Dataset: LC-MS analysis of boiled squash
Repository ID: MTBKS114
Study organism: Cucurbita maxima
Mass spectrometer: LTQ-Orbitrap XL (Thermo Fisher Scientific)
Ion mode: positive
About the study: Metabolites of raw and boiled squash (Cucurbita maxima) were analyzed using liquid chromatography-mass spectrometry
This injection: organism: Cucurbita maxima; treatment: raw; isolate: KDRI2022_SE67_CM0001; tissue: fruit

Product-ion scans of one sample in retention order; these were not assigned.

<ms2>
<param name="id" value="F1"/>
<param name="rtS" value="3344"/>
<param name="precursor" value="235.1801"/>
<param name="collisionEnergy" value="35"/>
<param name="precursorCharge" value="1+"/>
<mz_array>86.0019 87.0201</mz_array>
<intensity_array>100.0 5.4</intensity_array>
</ms2>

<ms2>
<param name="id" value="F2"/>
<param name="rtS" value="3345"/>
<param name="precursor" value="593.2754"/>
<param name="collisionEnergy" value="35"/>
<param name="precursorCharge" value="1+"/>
<mz_array>533.3570 534.2818 535.2504 565.3057</mz_array>
<intensity_array>100.0 63.4 5.1 4.0</intensity_array>
</ms2>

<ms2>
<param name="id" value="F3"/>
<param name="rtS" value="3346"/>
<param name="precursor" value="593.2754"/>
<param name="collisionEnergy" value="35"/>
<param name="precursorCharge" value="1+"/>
<mz_array>533.3145 534.3094 565.3035</mz_array>
<intensity_array>100.0 48.3 3.4</intensity_array>
</ms2>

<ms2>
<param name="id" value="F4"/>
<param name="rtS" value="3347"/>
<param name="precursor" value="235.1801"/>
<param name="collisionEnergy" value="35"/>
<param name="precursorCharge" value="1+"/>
<mz_array>86.0488 87.0967</mz_array>
<intensity_array>100.0 5.2</intensity_array>
</ms2>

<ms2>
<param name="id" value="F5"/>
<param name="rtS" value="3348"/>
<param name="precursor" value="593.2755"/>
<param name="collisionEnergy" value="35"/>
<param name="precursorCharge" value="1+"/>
<mz_array>533.2591 534.3130 565.3223</mz_array>
<intensity_array>100.0 36.3 3.5</intensity_array>
</ms2>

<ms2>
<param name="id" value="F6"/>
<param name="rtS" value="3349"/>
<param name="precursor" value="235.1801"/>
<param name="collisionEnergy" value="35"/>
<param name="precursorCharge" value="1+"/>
<mz_array>86.0360 87.1151</mz_array>
<intensity_array>100.0 4.1</intensity_array>
</ms2>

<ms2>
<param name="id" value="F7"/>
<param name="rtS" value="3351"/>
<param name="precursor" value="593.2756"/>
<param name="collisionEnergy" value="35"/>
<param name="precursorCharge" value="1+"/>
<mz_array>533.3199 534.2993 565.2602</mz_array>
<intensity_array>100.0 33.3 3.1</intensity_array>
</ms2>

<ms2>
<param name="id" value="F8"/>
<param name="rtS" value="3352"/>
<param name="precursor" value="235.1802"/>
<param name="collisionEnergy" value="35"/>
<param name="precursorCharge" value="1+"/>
<mz_array>86.0500 87.1506</mz_array>
<intensity_array>100.0 5.1</intensity_array>
</ms2>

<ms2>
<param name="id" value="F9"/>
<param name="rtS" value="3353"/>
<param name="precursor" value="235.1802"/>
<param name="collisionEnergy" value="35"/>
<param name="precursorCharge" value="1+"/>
<mz_array>86.0199 86.9997</mz_array>
<intensity_array>100.0 5.2</intensity_array>
</ms2>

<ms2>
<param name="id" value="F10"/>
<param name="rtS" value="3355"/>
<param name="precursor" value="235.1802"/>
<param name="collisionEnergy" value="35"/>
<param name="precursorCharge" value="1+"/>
<mz_array>86.0063 87.1456</mz_array>
<intensity_array>100.0 5.9</intensity_array>
</ms2>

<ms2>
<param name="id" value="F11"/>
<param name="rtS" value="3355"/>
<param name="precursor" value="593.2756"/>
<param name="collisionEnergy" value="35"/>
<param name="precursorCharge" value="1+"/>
<mz_array>533.2796 534.3104 565.3320</mz_array>
<intensity_array>100.0 13.5 3.6</intensity_array>
</ms2>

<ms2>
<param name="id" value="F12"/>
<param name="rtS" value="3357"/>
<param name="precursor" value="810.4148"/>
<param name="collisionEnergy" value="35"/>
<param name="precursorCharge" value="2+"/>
<mz_array>665.9455 679.7913 680.4202 722.5440 727.7018 736.4732 787.9714 793.4797 801.4074 994.4749 1065.3708 1164.4438 1165.6140 1221.5034</mz_array>
<intensity_array>15.0 44.0 12.9 16.5 4.4 100.0 21.6 5.0 3.4 5.2 10.3 23.5 6.3 9.2</intensity_array>
</ms2>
